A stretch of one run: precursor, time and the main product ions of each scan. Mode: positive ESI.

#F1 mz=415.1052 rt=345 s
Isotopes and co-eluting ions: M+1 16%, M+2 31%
357.146 | 100 / 80.948 | 10 / 123.041 | 5

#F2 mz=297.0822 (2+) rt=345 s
299.061 | 100 / 283.030 | 20 / 281.050 | 10

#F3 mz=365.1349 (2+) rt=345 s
203.052 | 100 / 185.042 | 44

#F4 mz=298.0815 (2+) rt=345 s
300.062 | 100 / 284.031 | 20 / 282.050 | 11

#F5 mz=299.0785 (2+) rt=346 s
301.059 | 100 / 285.027 | 18 / 283.048 | 10

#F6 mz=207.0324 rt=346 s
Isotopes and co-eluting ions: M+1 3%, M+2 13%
189.164 | 100 / 207.032 | 97 / 60.056 | 84 / 119.086 | 83 / 95.085 | 77 / 129.070 | 70 / 109.101 | 69 / 123.080 | 68 / 100.025 | 61 / 81.070 | 57 / 91.054 | 57 / 68.006 | 49

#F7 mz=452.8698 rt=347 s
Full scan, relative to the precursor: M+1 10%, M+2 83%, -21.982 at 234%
89.059 | 100 / 215.810 | 74 / 91.992 | 70 / 215.829 | 68 / 218.257 | 65 / 70.877 | 58 / 59.039 | 49

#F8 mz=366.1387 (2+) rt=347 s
204.056 | 100 / 203.052 | 92 / 366.141 | 43 / 185.042 | 37 / 186.045 | 36 / 89.372 | 7 / 141.326 | 6 / 379.602 | 6 / 69.162 | 5 / 103.230 | 5 / 79.968 | 5

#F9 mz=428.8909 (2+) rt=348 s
98.984 | 100 / 208.953 | 17 / 75.000 | 10

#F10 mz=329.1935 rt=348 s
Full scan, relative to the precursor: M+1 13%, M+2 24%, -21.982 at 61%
209.096 | 100 / 98.984 | 52 / 131.049 | 16 / 105.033 | 6 / 209.076 | 5 / 174.992 | 4 / 183.063 | 4

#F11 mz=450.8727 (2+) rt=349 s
355.307 | 100 / 408.210 | 92 / 354.726 | 86 / 141.098 | 86 / 442.248 | 85 / 137.737 | 85 / 53.843 | 84 / 80.057 | 84 / 174.264 | 83 / 285.853 | 83 / 60.140 | 80 / 141.030 | 80 / 203.751 | 77 / 72.722 | 71 / 72.221 | 67 / 61.063 | 66 / 56.282 | 62

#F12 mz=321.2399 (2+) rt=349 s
98.984 | 100 / 321.239 | 72 / 91.999 | 17 / 303.230 | 15 / 89.060 | 13 / 77.587 | 10 / 261.221 | 10 / 71.085 | 9 / 75.000 | 9 / 80.948 | 9 / 121.225 | 9 / 146.784 | 9 / 70.589 | 8 / 62.982 | 8 / 79.896 | 8 / 106.814 | 8 / 76.996 | 7 / 61.337 | 7

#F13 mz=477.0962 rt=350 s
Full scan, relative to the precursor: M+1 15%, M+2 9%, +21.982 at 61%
357.146 | 100 / 164.920 | 91 / 97.782 | 7 / 170.375 | 7 / 103.199 | 6

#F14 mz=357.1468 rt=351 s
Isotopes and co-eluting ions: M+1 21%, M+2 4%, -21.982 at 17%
357.147 | 100 / 95.016 | 8 / 58.914 | 1

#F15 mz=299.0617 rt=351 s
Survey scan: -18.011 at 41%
285.027 | 100 / 283.049 | 43 / 299.061 | 21 / 268.997 | 16 / 73.047 | 7 / 128.953 | 6 / 267.017 | 6 / 91.058 | 5 / 71.085 | 4 / 178.149 | 4 / 80.961 | 4 / 93.054 | 4 / 72.888 | 4 / 62.982 | 4

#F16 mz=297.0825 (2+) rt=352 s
299.061 | 100 / 283.030 | 18 / 281.050 | 10

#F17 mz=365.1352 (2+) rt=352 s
203.052 | 100 / 185.042 | 45

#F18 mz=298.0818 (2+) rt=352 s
300.062 | 100 / 284.030 | 17 / 282.051 | 10

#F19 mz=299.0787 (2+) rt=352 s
301.059 | 100 / 285.028 | 18 / 283.048 | 10

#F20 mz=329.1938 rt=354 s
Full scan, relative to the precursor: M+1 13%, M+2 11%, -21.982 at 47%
98.984 | 100 / 209.096 | 14 / 174.992 | 8 / 123.042 | 8 / 255.120 | 7 / 197.078 | 7 / 181.084 | 7 / 164.921 | 6 / 144.045 | 6 / 89.008 | 6 / 329.197 | 6 / 320.852 | 5 / 137.058 | 5

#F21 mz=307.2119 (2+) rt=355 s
164.921 | 100 / 171.014 | 22 / 183.240 | 8 / 239.112 | 8 / 273.702 | 7 / 218.689 | 7 / 112.414 | 7 / 136.130 | 7 / 184.714 | 6 / 136.142 | 6 / 59.629 | 6

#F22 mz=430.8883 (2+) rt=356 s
98.984 | 100 / 208.953 | 12 / 74.999 | 9 / 210.950 | 6 / 371.161 | 4

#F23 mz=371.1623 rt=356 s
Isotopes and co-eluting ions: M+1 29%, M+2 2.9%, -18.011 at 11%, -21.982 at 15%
371.162 | 100 / 268.263 | 7 / 91.999 | 6 / 97.064 | 5 / 65.098 | 5

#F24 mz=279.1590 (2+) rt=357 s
149.023 | 100 / 57.070 | 17 / 223.074 | 5

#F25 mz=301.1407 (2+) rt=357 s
301.140 | 100 / 303.058 | 44 / 91.997 | 19 / 272.881 | 12 / 67.480 | 10 / 264.942 | 10 / 256.239 | 10 / 271.333 | 10 / 70.782 | 10 / 59.123 | 8 / 65.417 | 8 / 104.943 | 8 / 59.552 | 8 / 50.143 | 7

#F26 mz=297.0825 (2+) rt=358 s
299.061 | 100 / 283.030 | 19 / 281.050 | 10

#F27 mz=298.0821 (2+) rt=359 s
300.062 | 100 / 284.030 | 19 / 282.051 | 10

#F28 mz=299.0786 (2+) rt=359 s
301.059 | 100 / 285.028 | 17 / 283.049 | 9

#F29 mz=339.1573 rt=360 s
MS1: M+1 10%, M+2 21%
142.938 | 100 / 339.156 | 81 / 164.921 | 14 / 91.991 | 12 / 278.228 | 11 / 68.079 | 10 / 88.015 | 10 / 81.069 | 10 / 62.982 | 8

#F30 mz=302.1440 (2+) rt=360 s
302.144 | 100 / 95.088 | 16 / 251.320 | 15 / 67.348 | 14 / 188.888 | 13 / 166.345 | 13 / 72.127 | 13 / 93.491 | 13 / 66.026 | 13 / 65.119 | 12 / 216.737 | 12

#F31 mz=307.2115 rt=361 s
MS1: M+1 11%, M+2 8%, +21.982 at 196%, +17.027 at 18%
164.920 | 100 / 171.014 | 23 / 153.003 | 13 / 239.112 | 8 / 181.922 | 7 / 61.036 | 6

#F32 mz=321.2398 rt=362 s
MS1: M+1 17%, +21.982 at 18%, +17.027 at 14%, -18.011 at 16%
321.237 | 100 / 98.984 | 37 / 80.948 | 23 / 140.979 | 17 / 211.872 | 16 / 57.070 | 13

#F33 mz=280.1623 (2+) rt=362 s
149.023 | 100 / 150.027 | 92 / 57.070 | 19 / 58.073 | 7

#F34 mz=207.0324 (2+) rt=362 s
225.043 | 100 / 227.022 | 15 / 151.028 | 11 / 150.027 | 5

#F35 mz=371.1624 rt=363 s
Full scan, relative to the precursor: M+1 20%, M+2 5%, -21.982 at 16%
371.162 | 100 / 268.264 | 2 / 88.979 | 1 / 111.044 | 1 / 69.891 | 1 / 51.908 | 1 / 51.022 | 1

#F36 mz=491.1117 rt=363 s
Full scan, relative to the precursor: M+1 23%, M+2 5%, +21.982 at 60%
371.162 | 100 / 164.920 | 92 / 128.921 | 4 / 252.773 | 4

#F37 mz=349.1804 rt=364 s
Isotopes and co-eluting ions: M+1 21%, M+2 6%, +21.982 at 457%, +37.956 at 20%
149.023 | 100 / 91.992 | 67 / 57.070 | 44 / 85.101 | 43 / 214.820 | 39 / 173.959 | 27 / 83.909 | 26

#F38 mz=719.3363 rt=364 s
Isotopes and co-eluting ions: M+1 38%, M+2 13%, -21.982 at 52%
371.162 | 100 / 719.331 | 5 / 523.975 | 4

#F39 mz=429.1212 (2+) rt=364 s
371.162 | 100 / 98.984 | 36 / 80.948 | 12 / 208.953 | 8

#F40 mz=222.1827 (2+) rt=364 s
222.182 | 100 / 191.050 | 23 / 234.980 | 22 / 124.376 | 21 / 103.238 | 20 / 236.860 | 19 / 154.981 | 19 / 69.572 | 18 / 215.433 | 17 / 55.290 | 17 / 73.106 | 17 / 52.102 | 16 / 60.567 | 16 / 72.905 | 16 / 57.064 | 15 / 58.681 | 14

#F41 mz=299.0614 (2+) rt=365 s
301.059 | 100 / 285.028 | 18 / 283.048 | 10 / 299.061 | 4

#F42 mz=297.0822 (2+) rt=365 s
299.061 | 100 / 283.030 | 19 / 281.050 | 11

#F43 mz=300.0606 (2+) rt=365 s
302.059 | 100 / 286.027 | 17 / 91.998 | 10 / 284.053 | 7 / 181.558 | 6 / 104.070 | 6 / 96.664 | 6 / 89.065 | 5 / 152.438 | 5 / 82.365 | 5 / 124.872 | 5 / 59.221 | 5 / 61.118 | 5 / 104.468 | 5 / 56.840 | 4

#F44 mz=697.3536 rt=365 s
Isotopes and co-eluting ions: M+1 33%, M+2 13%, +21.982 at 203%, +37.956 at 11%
371.162 | 100 / 340.214 | 4

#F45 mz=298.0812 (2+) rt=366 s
300.062 | 100 / 284.030 | 18 / 282.051 | 11

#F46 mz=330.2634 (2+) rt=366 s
270.242 | 100 / 87.044 | 26 / 148.096 | 19 / 88.076 | 12 / 130.086 | 12 / 227.200 | 10

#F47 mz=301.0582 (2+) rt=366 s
303.056 | 100 / 133.683 | 54 / 272.520 | 43 / 250.784 | 42 / 118.651 | 39 / 115.416 | 38 / 159.143 | 36 / 104.784 | 36 / 69.314 | 36 / 55.113 | 36 / 81.655 | 35 / 105.955 | 33 / 70.958 | 32

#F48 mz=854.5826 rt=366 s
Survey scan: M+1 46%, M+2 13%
89.060 | 100 / 738.635 | 65 / 133.086 | 61 / 849.842 | 52 / 667.962 | 50 / 193.831 | 49 / 356.117 | 49 / 251.736 | 46 / 698.078 | 45 / 189.048 | 41

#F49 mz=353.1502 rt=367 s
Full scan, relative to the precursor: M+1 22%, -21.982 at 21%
353.151 | 100 / 271.246 | 71 / 194.069 | 12 / 104.087 | 11 / 53.988 | 10 / 50.060 | 9

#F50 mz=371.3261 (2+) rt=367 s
268.263 | 100

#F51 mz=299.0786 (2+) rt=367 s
301.059 | 100 / 285.027 | 19 / 283.047 | 9

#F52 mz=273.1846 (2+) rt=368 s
273.185 | 100 / 255.174 | 76 / 130.159 | 19 / 174.111 | 4 / 131.162 | 4

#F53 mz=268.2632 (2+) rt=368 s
268.263 | 100 / 98.984 | 59 / 95.086 | 5 / 211.206 | 4 / 160.933 | 4 / 214.996 | 3 / 57.070 | 3 / 60.367 | 3 / 72.206 | 3 / 271.864 | 3 / 156.614 | 3 / 242.901 | 3 / 250.241 | 3 / 137.767 | 3 / 56.263 | 3 / 53.447 | 3 / 93.493 | 3 / 64.078 | 2

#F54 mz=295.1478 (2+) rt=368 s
217.101 | 100 / 91.054 | 15 / 295.145 | 12 / 202.077 | 5 / 191.085 | 5

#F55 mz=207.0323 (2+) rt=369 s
225.042 | 100 / 227.022 | 15 / 151.028 | 15 / 150.027 | 8 / 91.054 | 7

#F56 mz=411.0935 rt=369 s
411.093 | 100 / 62.982 | 25 / 95.086 | 17 / 57.070 | 13 / 71.086 | 11 / 320.954 | 9 / 284.954 | 8 / 174.122 | 8 / 174.099 | 7 / 70.981 | 7

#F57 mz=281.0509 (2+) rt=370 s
299.061 | 100 / 283.030 | 23 / 281.050 | 9 / 266.999 | 5

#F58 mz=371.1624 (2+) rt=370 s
268.263 | 100 / 371.162 | 29 / 285.009 | 12 / 91.057 | 12 / 73.047 | 7

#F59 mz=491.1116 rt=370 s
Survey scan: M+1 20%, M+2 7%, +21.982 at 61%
371.162 | 100 / 164.920 | 81 / 456.177 | 9 / 398.464 | 8 / 217.858 | 8 / 209.207 | 8 / 63.952 | 7

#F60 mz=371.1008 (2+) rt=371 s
268.263 | 100 / 285.009 | 15 / 91.057 | 15 / 73.047 | 9 / 355.070 | 5

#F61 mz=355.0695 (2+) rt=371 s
91.057 | 100 / 285.010 | 73 / 73.047 | 58 / 355.070 | 48 / 57.070 | 29 / 62.982 | 22 / 240.533 | 19 / 97.101 | 16 / 114.885 | 14 / 95.507 | 13 / 97.588 | 13 / 63.821 | 12 / 67.239 | 12

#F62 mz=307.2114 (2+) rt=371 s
164.920 | 100 / 171.014 | 29 / 239.112 | 13 / 284.676 | 8 / 185.125 | 8 / 200.666 | 7 / 215.632 | 7 / 144.169 | 6 / 67.679 | 6 / 86.219 | 6 / 59.073 | 6 / 136.107 | 6 / 60.661 | 6 / 77.431 | 6 / 60.439 | 5 / 67.217 | 5

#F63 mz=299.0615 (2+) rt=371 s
301.059 | 100 / 285.027 | 18 / 283.049 | 10 / 299.061 | 7

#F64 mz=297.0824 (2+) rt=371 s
299.061 | 100 / 283.030 | 19 / 281.050 | 10

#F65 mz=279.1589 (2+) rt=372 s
149.023 | 100 / 57.070 | 5

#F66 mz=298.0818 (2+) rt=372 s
300.062 | 100 / 284.030 | 17 / 282.051 | 8

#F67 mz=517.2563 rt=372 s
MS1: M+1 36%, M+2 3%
517.256 | 100 / 404.259 | 16 / 444.736 | 15 / 356.046 | 15 / 103.088 | 11

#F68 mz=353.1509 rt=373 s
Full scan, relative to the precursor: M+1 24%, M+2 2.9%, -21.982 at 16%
353.151 | 100 / 315.061 | 4 / 147.100 | 4 / 132.166 | 4

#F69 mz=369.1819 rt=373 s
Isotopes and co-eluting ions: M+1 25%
369.183 | 100 / 216.982 | 18 / 91.997 | 16 / 324.327 | 16

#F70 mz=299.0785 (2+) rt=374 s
301.059 | 100 / 285.027 | 18 / 283.048 | 10

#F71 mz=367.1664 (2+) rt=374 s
214.985 | 100 / 367.164 | 65 / 203.052 | 43 / 232.996 | 42 / 216.964 | 29 / 248.991 | 28 / 230.980 | 27 / 234.975 | 26 / 200.970 | 22 / 205.056 | 19 / 285.061 | 18 / 164.921 | 13 / 174.317 | 11 / 148.549 | 10 / 93.195 | 9 / 53.075 | 9 / 60.334 | 9 / 65.758 | 9

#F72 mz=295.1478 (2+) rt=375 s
217.101 | 100 / 91.054 | 15 / 295.148 | 15 / 191.086 | 8

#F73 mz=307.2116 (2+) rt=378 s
164.920 | 100 / 171.013 | 25 / 239.113 | 9 / 153.004 | 7 / 117.969 | 6 / 107.932 | 6 / 107.713 | 6 / 102.927 | 6

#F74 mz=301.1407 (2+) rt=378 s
301.141 | 100 / 303.057 | 97 / 287.027 | 28 / 237.108 | 19 / 170.952 | 18 / 137.260 | 17 / 165.980 | 17 / 126.964 | 16 / 128.953 | 16 / 154.072 | 16 / 92.450 | 16 / 173.263 | 16 / 76.086 | 16 / 57.826 | 15 / 80.913 | 15 / 72.791 | 15 / 60.923 | 14 / 79.623 | 14

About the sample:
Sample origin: Homo sapiens
Acquired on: Thermo Q Exactive Orbitrap
Sample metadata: strain: A549; material: lung cancer cells; time: 24 hours; method: reversed phase C18, positive mode; genotype: wild type; chromatography: Reversed phase; Phenomenex Kinetex C18 (150 x 2.1mm,2.6um)
Data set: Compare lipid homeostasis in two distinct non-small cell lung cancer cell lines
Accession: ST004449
